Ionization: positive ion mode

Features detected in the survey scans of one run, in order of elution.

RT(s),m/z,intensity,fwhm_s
930,746.681,1.4e1,6
930,958.543,1.3e1,4
931,566.521,6.7e1,21
931,618.551,4.9e1,8
931,660.591,4.6e1,9
931,588.499,3.9e1,4
931,542.521,1.9e1,4
931,456.426,1.8e1,3
931,147.935,1.2e1,4
931,608.558,5.9e1,7
931,664.611,4.5e1,7
931,635.577,3.6e1,8
931,537.486,3.3e1,4
931,142.992,3.2e1,11
931,626.514,2.8e1,6
931,523.460,2.4e1,4
931,497.464,1.5e1,4
931,703.636,1.3e1,6
932,638.589,4.3e1,6
932,549.484,3.6e1,5
932,632.549,3.6e1,4
932,158.966,2.1e1,4
932,584.460,1.8e1,5
932,965.504,1.5e1,4
932,466.406,1.2e1,3
932,550.492,7.6e1,19
932,594.549,5.9e1,3
932,186.976,5.1e1,12
932,115.970,3.8e1,6
932,607.553,3.4e1,4
932,518.427,2.4e1,5
932,701.614,1.6e1,3
932,215.119,1.4e1,6
933,537.470,3.5e1,6
933,678.632,3.1e1,5
933,165.992,3.0e1,5
933,229.142,2.3e1,7
933,114.017,2.1e1,8
933,732.676,1.9e1,6
933,101.969,1.7e1,8
933,928.153,1.6e1,4
933,510.462,5.6e1,7
933,630.540,3.8e1,5
933,679.627,2.1e1,4
933,706.651,1.9e1,6
933,273.149,1.9e1,5
934,554.517,6.0e1,19
934,632.562,5.6e1,3
934,508.445,3.4e1,7
934,631.551,2.6e1,6
934,702.618,2.6e1,6
934,673.570,1.6e1,6
934,613.478,1.5e1,3
934,526.491,5.2e1,14
934,541.506,3.1e1,4
934,716.618,2.8e1,5
934,659.584,2.5e1,5
934,693.659,1.8e1,3
935,554.525,7.1e1,17
935,646.575,5.4e1,9
935,662.602,4.5e1,16
935,534.459,4.4e1,4
935,676.611,3.6e1,8
935,494.435,3.0e1,10
935,482.442,3.0e1,4
935,558.455,3.0e1,4
935,583.548,2.3e1,11
935,531.237,2.2e1,5
935,100.963,1.8e1,11
935,621.376,1.6e1,4
935,470.443,1.5e1,5
935,487.237,1.1e1,3
935,243.876,5.2e1,9
935,610.588,4.7e1,3
935,560.477,4.5e1,26
935,145.959,3.5e1,5
935,927.169,2.2e1,6
935,687.610,2.1e1,6
935,530.415,1.7e1,7
935,744.665,1.5e1,4
935,565.182,1.4e1,3
935,760.707,1.2e1,3
935,507.440,1.2e1,5
936,565.515,4.5e1,2
936,520.448,3.6e1,8
936,688.622,3.3e1,4
936,684.591,3.0e1,5
936,625.597,2.7e1,4
936,167.979,1.5e1,2
936,614.516,4.2e1,4
936,577.501,3.6e1,5
936,714.602,1.8e1,7
936,500.485,1.7e1,7
936,765.377,1.7e1,5
936,497.456,1.3e1,3
937,540.506,6.1e1,12
937,588.492,4.9e1,3
937,541.516,2.3e1,5
937,165.989,2.3e1,6
937,562.496,6.6e1,6
